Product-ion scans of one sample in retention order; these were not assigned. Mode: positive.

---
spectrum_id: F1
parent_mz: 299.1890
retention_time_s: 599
peak_mz: [80.9468,104.0076,184.8817,217.1049,253.1758,283.1118]
i: [71,68,91,100,50,47]

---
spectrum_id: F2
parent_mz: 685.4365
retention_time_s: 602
peak_mz: [685.3261,685.4370]
i: [1,100]

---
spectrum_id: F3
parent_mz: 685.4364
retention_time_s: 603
peak_mz: [685.4362]
i: [100]

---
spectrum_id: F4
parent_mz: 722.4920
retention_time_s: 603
peak_mz: [173.0787,439.2071,495.2665,496.2645,551.3268,552.3286,608.3961,663.4528,664.4547,665.4657,685.4366,686.4464,687.4514,703.4395]
i: [2,3,7,2,4,3,2,15,4,3,100,18,2,2]

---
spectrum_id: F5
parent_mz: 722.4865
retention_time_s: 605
peak_mz: [90.9775,176.9864,193.0079,327.0730,383.1475,439.2058,442.2008,495.2655,496.2691,551.3315,552.3445,555.0080,607.3945,608.3490,663.4547,664.4463,665.4626,685.4345,686.4458,687.4366,703.4567]
i: [3,3,3,2,6,5,2,5,6,4,3,2,6,2,18,6,2,100,25,2,3]

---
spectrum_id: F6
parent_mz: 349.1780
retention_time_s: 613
peak_mz: [82.9378,218.1539,277.1423,291.1546,305.1585,308.3366,325.9580,347.1362,347.1696,347.2206,347.2626]
i: [45,45,38,34,28,34,33,69,100,29,29]

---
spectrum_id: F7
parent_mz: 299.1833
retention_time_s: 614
peak_mz: [79.0213,82.9433,90.9745,135.0036,155.0211,184.8895,201.1235,230.8945,233.0046,250.0495,253.1753,283.1678,297.1695,299.1837]
i: [8,6,9,5,6,14,8,6,8,7,4,7,4,100]

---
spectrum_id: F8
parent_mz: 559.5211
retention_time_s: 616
peak_mz: [123.0408,158.9654,159.9725,170.9753,176.0683,183.0653,186.9955,216.9219,226.9526,249.0726,253.0609,267.1279,303.0239,304.9776,310.3166,323.0122,326.8710,367.8749,370.8817,392.8281,392.9284,393.0094,423.1275,499.3939,499.9406,523.0276,557.3903,559.5174]
i: [7,4,4,4,4,4,6,4,11,4,4,5,6,6,4,4,6,5,4,4,4,5,4,6,4,5,5,100]

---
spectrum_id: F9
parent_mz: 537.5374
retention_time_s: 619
peak_mz: [115.9633,158.9623,173.0805,179.8993,190.9121,204.9925,263.7970,269.0319,281.2980,282.2795,283.2794,284.8016,299.3067,300.3121,310.3073,332.8236,336.8033,340.8499,365.1802,369.8057,382.1209,403.2426,405.2877,454.2743,469.9700,497.2211,518.1528,537.5385]
i: [4,4,4,4,8,5,5,4,29,100,12,5,30,9,8,5,5,4,7,5,4,4,4,6,4,5,5,95]

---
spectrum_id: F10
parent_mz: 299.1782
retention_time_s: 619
peak_mz: [90.9758,129.9870,131.0873,163.0855,184.8895,227.9363,235.0183,252.1924,253.1782,255.1243,271.1673,283.1814,286.1902,297.2398]
i: [44,46,36,60,42,50,40,54,70,100,36,54,70,44]

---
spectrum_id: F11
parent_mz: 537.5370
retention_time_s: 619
peak_mz: [116.9847,203.0535,218.9197,241.0040,281.2938,282.2787,283.2894,283.8033,299.0656,299.3093,301.0536,301.3176,306.1796,308.1318,349.8372,381.8115,400.9973,403.1675,455.0511,468.1462,481.2110,489.8105,490.8046,494.0220,496.9806,508.8190,521.0774,537.5383]
i: [3,6,4,5,23,61,16,5,4,30,3,4,4,3,4,3,4,4,4,4,4,20,3,5,4,4,3,100]

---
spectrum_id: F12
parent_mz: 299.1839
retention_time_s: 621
peak_mz: [191.0572,225.1397,233.0760,275.0003,279.1509,282.2723,283.1796,297.2697,299.1822]
i: [6,7,5,9,5,9,5,5,100]

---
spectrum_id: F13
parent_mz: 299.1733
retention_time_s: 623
peak_mz: [80.9473,100.9541,129.9866,166.9850,233.8958,251.1321,256.9170,278.9531,297.1848]
i: [74,62,56,88,47,100,76,74,71]

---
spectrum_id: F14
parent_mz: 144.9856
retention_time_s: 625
peak_mz: [103.9572,116.9717,117.9734,121.9659,122.9742,123.9538,123.9715,131.9638,132.9624,144.9827]
i: [3,4,3,100,3,3,6,12,3,16]

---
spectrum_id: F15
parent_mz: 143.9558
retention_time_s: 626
peak_mz: [110.9643,114.9576,115.9655,121.9666,129.9686,131.9574,133.9730,134.9595,136.9603]
i: [4,9,12,100,3,7,4,3,4]

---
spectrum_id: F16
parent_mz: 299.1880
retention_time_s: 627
peak_mz: [90.9759,129.9904,157.9747,230.0587,233.1224,236.1052,253.1787,256.9102,279.2489,294.9919]
i: [78,39,47,45,49,100,41,35,45,55]

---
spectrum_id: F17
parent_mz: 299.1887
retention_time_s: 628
peak_mz: [90.9761,131.0849,134.0528,167.9905,174.9773,182.9967,189.1000,255.1812,261.0360,297.1943,299.1843]
i: [9,4,4,4,3,4,6,4,4,3,100]

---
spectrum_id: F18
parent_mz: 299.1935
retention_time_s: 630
peak_mz: [85.9988,90.9791,161.0198,163.0329,175.1122,231.0597,252.1475,253.1826,283.1761]
i: [33,59,55,100,55,41,45,33,51]
